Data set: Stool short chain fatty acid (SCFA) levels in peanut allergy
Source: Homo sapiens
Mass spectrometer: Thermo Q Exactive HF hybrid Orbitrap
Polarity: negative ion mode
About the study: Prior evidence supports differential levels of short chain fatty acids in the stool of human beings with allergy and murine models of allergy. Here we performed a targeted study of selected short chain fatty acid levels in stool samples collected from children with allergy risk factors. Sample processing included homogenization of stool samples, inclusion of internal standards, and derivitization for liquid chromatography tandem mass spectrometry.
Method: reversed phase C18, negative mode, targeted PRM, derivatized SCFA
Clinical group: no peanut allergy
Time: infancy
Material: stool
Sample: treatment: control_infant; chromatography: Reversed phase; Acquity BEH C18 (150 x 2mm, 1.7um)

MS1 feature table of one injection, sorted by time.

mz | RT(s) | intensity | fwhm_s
239.1287 | 616 | 5.6e3 | 8
455.1427 | 616 | 5.3e3 | 5
198.0788 | 616 | 5.3e3 | 4
225.1494 | 616 | 5.2e3 | 10
277.9065 | 616 | 5.0e3 | 8
396.1546 | 617 | 4.9e3 | 4
483.1524 | 617 | 6.9e3 | 2
287.9058 | 617 | 5.7e3 | 26
466.1623 | 617 | 5.5e3 | 2
327.8594 | 617 | 5.5e3 | 7
427.2164 | 617 | 4.9e3 | 2
480.2720 | 617 | 1.2e4 | 3
287.1867 | 617 | 8.9e3 | 2
187.1333 | 617 | 8.9e3 | 10
225.9154 | 617 | 6.8e3 | 12
449.1233 | 617 | 6.2e3 | 4
187.8730 | 617 | 5.7e3 | 3
222.9108 | 617 | 4.9e3 | 8
171.8312 | 617 | 8.5e3 | 4
205.0866 | 617 | 6.6e3 | 11
161.0348 | 618 | 1.2e4 | 3
266.9101 | 618 | 5.1e3 | 8
163.9405 | 618 | 5.7e3 | 19
463.1391 | 618 | 5.1e3 | 6
310.1566 | 618 | 4.8e3 | 6
297.2464 | 618 | 1.4e4 | 3
329.1598 | 618 | 1.1e4 | 18
363.8697 | 618 | 6.4e3 | 24
382.8616 | 618 | 6.1e3 | 15
358.8612 | 618 | 6.0e3 | 13
311.8337 | 618 | 5.7e3 | 6
379.8211 | 618 | 4.9e3 | 2
254.9057 | 618 | 4.9e3 | 2
294.8855 | 618 | 4.9e3 | 11
283.1375 | 618 | 4.7e3 | 4
217.9626 | 619 | 1.1e4 | 3
267.9089 | 619 | 6.7e3 | 18
218.9340 | 619 | 5.5e3 | 10
323.1501 | 619 | 5.4e3 | 4
267.1439 | 619 | 1.5e4 | 12
341.1607 | 619 | 1.1e4 | 6
381.0883 | 619 | 6.5e3 | 3
337.2022 | 619 | 5.1e3 | 2
488.8290 | 619 | 4.9e3 | 8
318.0925 | 619 | 1.8e4 | 3
434.9391 | 619 | 5.5e3 | 1
200.9190 | 619 | 5.4e3 | 6
252.8834 | 619 | 5.2e3 | 1
360.8581 | 619 | 5.2e3 | 5
274.8858 | 619 | 4.8e3 | 14
377.8438 | 619 | 5.0e3 | 2
449.1504 | 620 | 1.5e4 | 3
285.1709 | 620 | 1.1e4 | 4
219.8451 | 620 | 5.4e3 | 8
305.0820 | 620 | 2.6e4 | 3
308.1254 | 620 | 1.5e4 | 3
276.0991 | 620 | 1.1e4 | 3
297.0618 | 620 | 2.0e4 | 5
315.0737 | 620 | 1.2e4 | 3
401.1230 | 620 | 6.7e3 | 12
282.9536 | 620 | 5.8e3 | 7
299.1863 | 620 | 5.1e3 | 3
333.1356 | 621 | 2.5e4 | 16
166.0501 | 621 | 2.0e4 | 21
411.8939 | 621 | 4.9e3 | 4
169.0498 | 621 | 4.7e3 | 3
213.1492 | 621 | 2.5e4 | 5
359.1712 | 621 | 7.2e3 | 4
174.9963 | 621 | 1.1e4 | 3
358.1415 | 621 | 1.1e4 | 11
171.8313 | 621 | 1.1e4 | 4
156.8945 | 621 | 6.8e3 | 2
162.9116 | 621 | 5.8e3 | 2
312.1359 | 621 | 5.4e3 | 8
243.9560 | 621 | 4.9e3 | 7
277.1844 | 622 | 2.3e4 | 53
434.1316 | 622 | 1.6e4 | 19
269.1396 | 622 | 9.7e3 | 5
281.1371 | 622 | 8.9e3 | 5
200.9190 | 622 | 6.1e3 | 19
264.9094 | 622 | 4.9e3 | 3
425.1640 | 622 | 2.0e4 | 3
455.1225 | 622 | 8.5e3 | 3
477.1068 | 622 | 6.3e3 | 2
228.9938 | 622 | 5.6e3 | 6
259.1552 | 622 | 5.1e3 | 4
297.2439 | 622 | 2.2e4 | 3
387.1348 | 622 | 1.6e4 | 3
357.1556 | 622 | 1.3e4 | 7
159.1018 | 622 | 6.7e3 | 6
425.1256 | 622 | 6.3e3 | 9
265.0308 | 622 | 5.2e3 | 12
411.8939 | 622 | 5.2e3 | 3
314.1681 | 622 | 5.1e3 | 4
459.1344 | 623 | 1.8e4 | 3
357.1089 | 623 | 1.5e4 | 43
156.9244 | 623 | 6.0e3 | 10
367.1467 | 623 | 5.9e3 | 11
311.8337 | 623 | 5.5e3 | 2
278.1876 | 623 | 5.4e3 | 2
414.1538 | 623 | 5.3e3 | 2
253.1446 | 623 | 5.0e3 | 4
389.1320 | 623 | 6.8e3 | 3
261.9195 | 623 | 5.8e3 | 11
249.9048 | 623 | 5.6e3 | 27
315.1603 | 623 | 1.4e4 | 3
386.1726 | 623 | 1.2e4 | 3
153.9323 | 623 | 5.9e3 | 3
381.1147 | 623 | 5.7e3 | 12
196.8943 | 623 | 5.0e3 | 2
171.8312 | 623 | 8.1e3 | 2
495.0989 | 624 | 1.2e4 | 17
174.9142 | 624 | 1.2e4 | 9
437.0711 | 624 | 1.0e4 | 22
287.2231 | 624 | 8.1e3 | 12
217.1442 | 624 | 7.0e3 | 8
243.1237 | 624 | 5.9e3 | 29
329.2336 | 624 | 4.7e3 | 4
460.0865 | 624 | 9.6e3 | 25
339.1814 | 624 | 9.4e3 | 4
327.2178 | 624 | 8.4e3 | 3
284.9248 | 624 | 7.3e3 | 31
215.0921 | 624 | 5.1e3 | 3
353.1430 | 624 | 1.7e4 | 7
215.1649 | 624 | 1.4e4 | 5
279.9547 | 624 | 7.6e3 | 63
417.1123 | 624 | 5.5e3 | 8
225.1494 | 624 | 5.4e3 | 7
199.1334 | 624 | 4.9e3 | 8
215.0510 | 625 | 1.8e4 | 6
361.1660 | 625 | 7.7e3 | 3
382.1309 | 625 | 1.9e4 | 16
411.1337 | 625 | 5.2e3 | 16
175.8865 | 625 | 4.8e3 | 2
162.0188 | 625 | 7.0e3 | 8
257.1395 | 625 | 6.1e3 | 14
358.8611 | 625 | 5.0e3 | 5
476.2074 | 625 | 2.2e4 | 3
471.2425 | 625 | 1.5e4 | 3
171.8310 | 625 | 7.8e3 | 2
445.0841 | 625 | 6.9e3 | 19
425.0966 | 625 | 6.0e3 | 4
159.1018 | 625 | 5.1e3 | 2
478.2045 | 626 | 6.1e3 | 3
339.9088 | 626 | 5.1e3 | 3
282.9536 | 626 | 4.8e3 | 3
379.0799 | 626 | 1.1e4 | 3
282.9366 | 626 | 7.5e3 | 69
428.1146 | 626 | 7.0e3 | 37
320.8711 | 626 | 5.4e3 | 7
250.0469 | 626 | 5.2e3 | 1
477.2109 | 626 | 5.1e3 | 1
311.8337 | 626 | 5.1e3 | 7
190.8877 | 626 | 5.1e3 | 5
252.8835 | 626 | 4.9e3 | 2
382.8616 | 626 | 6.6e3 | 13
171.8308 | 627 | 7.1e3 | 3
371.1899 | 627 | 2.2e4 | 3
488.0814 | 627 | 1.2e4 | 40
339.1273 | 627 | 7.5e3 | 7
322.9044 | 627 | 5.3e3 | 9
423.0996 | 628 | 1.3e4 | 22
437.8488 | 628 | 6.5e3 | 10
379.9221 | 628 | 6.0e3 | 19
387.1147 | 628 | 5.2e3 | 7
180.9291 | 628 | 6.9e3 | 27
432.8656 | 628 | 5.9e3 | 5
325.0800 | 628 | 4.8e3 | 6
227.0381 | 628 | 5.8e3 | 26
372.1934 | 628 | 5.4e3 | 3
356.1986 | 629 | 1.6e4 | 11
397.0784 | 629 | 1.2e4 | 19
369.8611 | 629 | 5.2e3 | 4
160.9146 | 629 | 5.9e3 | 15
286.9700 | 629 | 5.6e3 | 26
221.0816 | 629 | 1.2e4 | 5
327.2177 | 629 | 8.2e3 | 3
438.2150 | 629 | 7.6e3 | 2
397.1164 | 629 | 6.7e3 | 3
185.0813 | 629 | 5.8e3 | 12
360.8580 | 629 | 5.2e3 | 2
299.1864 | 630 | 1.3e4 | 6
397.2234 | 630 | 8.4e3 | 3
171.8312 | 630 | 7.6e3 | 3
323.9005 | 630 | 5.9e3 | 19
228.9939 | 630 | 5.5e3 | 4
351.2180 | 630 | 5.1e3 | 3
377.8440 | 630 | 4.7e3 | 4
297.2435 | 630 | 2.1e4 | 3
283.1552 | 630 | 7.7e3 | 4
265.0308 | 630 | 6.1e3 | 8
254.9057 | 630 | 6.1e3 | 25
275.9062 | 630 | 6.0e3 | 16
336.8561 | 630 | 5.6e3 | 2
324.9427 | 630 | 5.2e3 | 15
450.1184 | 630 | 5.5e3 | 9
161.9127 | 630 | 4.8e3 | 4
319.1552 | 630 | 2.0e4 | 3
447.1274 | 630 | 1.0e4 | 2
313.1755 | 630 | 7.2e3 | 20
335.1241 | 630 | 6.0e3 | 3
288.9006 | 630 | 5.2e3 | 21
430.9286 | 630 | 4.7e3 | 6
493.2246 | 631 | 1.0e4 | 3
235.9904 | 631 | 8.9e3 | 4
267.1062 | 631 | 7.5e3 | 25
277.9065 | 631 | 5.3e3 | 1
325.2885 | 631 | 5.0e3 | 3
184.8951 | 631 | 4.8e3 | 20
297.0649 | 631 | 9.4e3 | 2
329.0893 | 631 | 8.7e3 | 3
423.1828 | 631 | 8.0e3 | 14
225.9153 | 631 | 5.5e3 | 3
356.9242 | 631 | 5.2e3 | 19
174.9155 | 631 | 5.1e3 | 2
385.1694 | 631 | 1.2e4 | 8
203.0559 | 631 | 5.6e3 | 5
458.8621 | 631 | 5.5e3 | 4
179.9020 | 631 | 5.3e3 | 6
350.1723 | 631 | 4.9e3 | 1
357.1913 | 632 | 6.0e3 | 10
193.9261 | 632 | 5.5e3 | 11
299.1288 | 632 | 1.1e4 | 4
317.8306 | 632 | 5.0e3 | 3
159.1018 | 632 | 6.9e3 | 6
287.2230 | 633 | 8.2e3 | 5
385.9392 | 633 | 6.5e3 | 20
172.8295 | 633 | 5.9e3 | 28
207.0506 | 633 | 4.8e3 | 8
294.8854 | 633 | 4.8e3 | 5
222.9108 | 633 | 4.8e3 | 2
394.1388 | 633 | 5.0e3 | 5
359.1713 | 633 | 1.0e4 | 4
171.8311 | 633 | 7.9e3 | 2
163.9405 | 633 | 5.6e3 | 7
349.1659 | 633 | 5.2e3 | 3
387.8759 | 633 | 5.0e3 | 3
277.9065 | 634 | 5.6e3 | 13
468.8970 | 634 | 4.8e3 | 4
393.1356 | 634 | 2.2e4 | 6
345.9019 | 634 | 6.6e3 | 14
261.1889 | 634 | 6.0e3 | 2
444.8914 | 634 | 6.9e3 | 28
194.9053 | 634 | 6.3e3 | 5
366.8749 | 634 | 6.0e3 | 4
329.2335 | 634 | 5.8e3 | 3
312.8363 | 634 | 5.0e3 | 3
171.8309 | 635 | 7.6e3 | 3
367.9067 | 635 | 5.5e3 | 6
379.9221 | 635 | 5.5e3 | 1
381.1148 | 635 | 5.4e3 | 4
327.1440 | 635 | 1.3e4 | 6
230.9087 | 635 | 6.0e3 | 3
297.2442 | 635 | 1.5e4 | 6
329.1429 | 635 | 6.5e3 | 14
222.9108 | 635 | 4.8e3 | 2
371.1067 | 636 | 2.3e4 | 3
457.1846 | 636 | 1.4e4 | 3
398.1257 | 636 | 1.0e4 | 4
369.1743 | 636 | 8.7e3 | 7
215.1649 | 636 | 7.8e3 | 5
352.9123 | 636 | 5.5e3 | 5
362.1726 | 636 | 5.4e3 | 2
199.0971 | 636 | 4.8e3 | 7
443.1063 | 636 | 1.3e4 | 3
373.1038 | 636 | 7.4e3 | 3
439.0943 | 636 | 6.8e3 | 3
156.9244 | 636 | 5.6e3 | 13
413.0734 | 636 | 5.6e3 | 2
156.8945 | 636 | 5.0e3 | 6
411.8550 | 636 | 4.7e3 | 4
496.3214 | 637 | 7.9e3 | 13
166.0137 | 637 | 5.5e3 | 12
397.8259 | 637 | 5.1e3 | 6
252.8833 | 637 | 5.1e3 | 3
410.1623 | 637 | 5.0e3 | 2
433.8367 | 637 | 4.7e3 | 3
360.8581 | 637 | 5.0e3 | 5
248.8999 | 638 | 5.2e3 | 14
219.8451 | 638 | 5.7e3 | 2
325.2891 | 638 | 5.0e3 | 5
262.8513 | 638 | 4.7e3 | 3
290.1975 | 638 | 1.2e4 | 9
225.9154 | 638 | 4.8e3 | 10
299.1600 | 638 | 2.3e4 | 2
270.0887 | 638 | 2.1e4 | 3
313.1158 | 638 | 1.9e4 | 3
392.8699 | 638 | 5.0e3 | 6
305.1186 | 639 | 2.3e4 | 2
286.0965 | 639 | 1.6e4 | 3
327.2178 | 639 | 7.0e3 | 9
357.1555 | 639 | 7.0e3 | 9
288.0937 | 639 | 6.0e3 | 3
227.1287 | 639 | 2.5e4 | 4
227.0381 | 639 | 5.4e3 | 9
368.0787 | 639 | 4.9e3 | 2
297.0618 | 639 | 1.1e4 | 12
171.8312 | 639 | 8.6e3 | 5
180.9289 | 639 | 6.8e3 | 14
367.9067 | 639 | 5.3e3 | 4
230.9087 | 639 | 5.1e3 | 3
285.0969 | 640 | 2.3e4 | 4
397.2234 | 640 | 1.8e4 | 3
296.1870 | 640 | 5.6e3 | 2
292.8707 | 640 | 5.5e3 | 11
243.1601 | 640 | 2.1e4 | 3
419.0763 | 640 | 8.7e3 | 5
341.0598 | 640 | 7.0e3 | 4
257.1395 | 640 | 6.6e3 | 6
351.2180 | 640 | 6.6e3 | 2
288.9535 | 640 | 5.4e3 | 13
287.2230 | 640 | 5.2e3 | 1
286.9700 | 640 | 5.0e3 | 2
265.0308 | 640 | 4.7e3 | 4
329.2336 | 641 | 8.9e3 | 6
235.8611 | 641 | 8.2e3 | 13
287.9057 | 641 | 5.2e3 | 5
299.1599 | 641 | 1.8e4 | 2
244.1542 | 641 | 5.9e3 | 13
379.1200 | 641 | 5.4e3 | 3
166.0502 | 642 | 2.5e4 | 3
174.9976 | 642 | 9.8e3 | 2
443.1031 | 642 | 8.1e3 | 3
171.8312 | 642 | 7.4e3 | 3
262.1198 | 642 | 6.1e3 | 3
369.8611 | 642 | 5.5e3 | 8
243.1237 | 642 | 5.4e3 | 8
337.1847 | 642 | 5.3e3 | 8
449.1197 | 642 | 2.1e4 | 3
339.1815 | 642 | 1.4e4 | 3
377.1585 | 642 | 1.3e4 | 3
371.1032 | 642 | 8.7e3 | 3
409.1326 | 642 | 7.0e3 | 3
430.9286 | 642 | 6.4e3 | 11
222.9108 | 642 | 5.0e3 | 2
265.1811 | 642 | 1.8e4 | 3
234.0520 | 642 | 1.4e4 | 3
174.9140 | 642 | 1.2e4 | 13
194.9053 | 642 | 6.6e3 | 4
324.9427 | 642 | 5.8e3 | 9
312.1359 | 642 | 1.1e4 | 6
299.1600 | 643 | 1.4e4 | 2
213.1492 | 643 | 6.8e3 | 6
236.1039 | 643 | 6.4e3 | 15
225.1494 | 643 | 7.5e3 | 12
151.0391 | 643 | 6.2e3 | 21
458.8621 | 643 | 5.0e3 | 5
356.1623 | 643 | 4.9e3 | 2
325.9012 | 643 | 7.3e3 | 24
248.0800 | 644 | 5.1e3 | 2
299.1599 | 644 | 1.4e4 | 1
325.0794 | 644 | 5.7e3 | 12
156.8945 | 644 | 5.6e3 | 18
259.8163 | 644 | 4.8e3 | 2
388.8590 | 644 | 4.7e3 | 5
218.0568 | 645 | 8.5e3 | 4
366.8750 | 645 | 7.0e3 | 11
266.9101 | 645 | 4.8e3 | 16
171.1019 | 645 | 5.5e3 | 24
255.1512 | 645 | 1.7e4 | 3
357.1557 | 645 | 1.0e4 | 5
275.9062 | 646 | 5.2e3 | 15
411.8551 | 646 | 5.0e3 | 14
154.0137 | 646 | 4.9e3 | 1
322.8933 | 646 | 4.8e3 | 6
343.1752 | 646 | 1.6e4 | 12
335.1479 | 646 | 7.1e3 | 3
314.1683 | 646 | 5.0e3 | 2
199.0971 | 646 | 6.2e3 | 5
495.0989 | 646 | 5.4e3 | 3
286.0966 | 647 | 1.6e4 | 3
215.1649 | 647 | 7.8e3 | 6
313.1158 | 647 | 1.9e4 | 3
259.9095 | 647 | 5.8e3 | 5
299.1601 | 648 | 1.4e4 | 9
338.1977 | 648 | 5.4e3 | 3
315.1812 | 648 | 8.2e3 | 4
355.1224 | 648 | 4.9e3 | 6
249.9048 | 648 | 6.0e3 | 17
218.9700 | 648 | 5.2e3 | 11
288.0936 | 648 | 5.1e3 | 3
345.2073 | 648 | 5.0e3 | 2
323.9006 | 648 | 5.0e3 | 10
392.8699 | 648 | 4.7e3 | 5
453.2864 | 649 | 8.6e3 | 2
163.9405 | 649 | 5.5e3 | 11
324.9428 | 649 | 5.2e3 | 6
286.9700 | 649 | 5.0e3 | 3
248.0800 | 649 | 4.9e3 | 4
381.1352 | 649 | 7.4e3 | 2
488.8290 | 649 | 5.2e3 | 5
277.9065 | 649 | 4.9e3 | 12
329.2336 | 649 | 5.1e3 | 4
359.1708 | 649 | 4.8e3 | 5
437.8489 | 649 | 4.7e3 | 4
161.9128 | 649 | 5.0e3 | 10
171.8311 | 650 | 8.0e3 | 11
379.1201 | 650 | 5.4e3 | 3
323.1503 | 650 | 1.5e4 | 3
425.1623 | 650 | 7.7e3 | 4
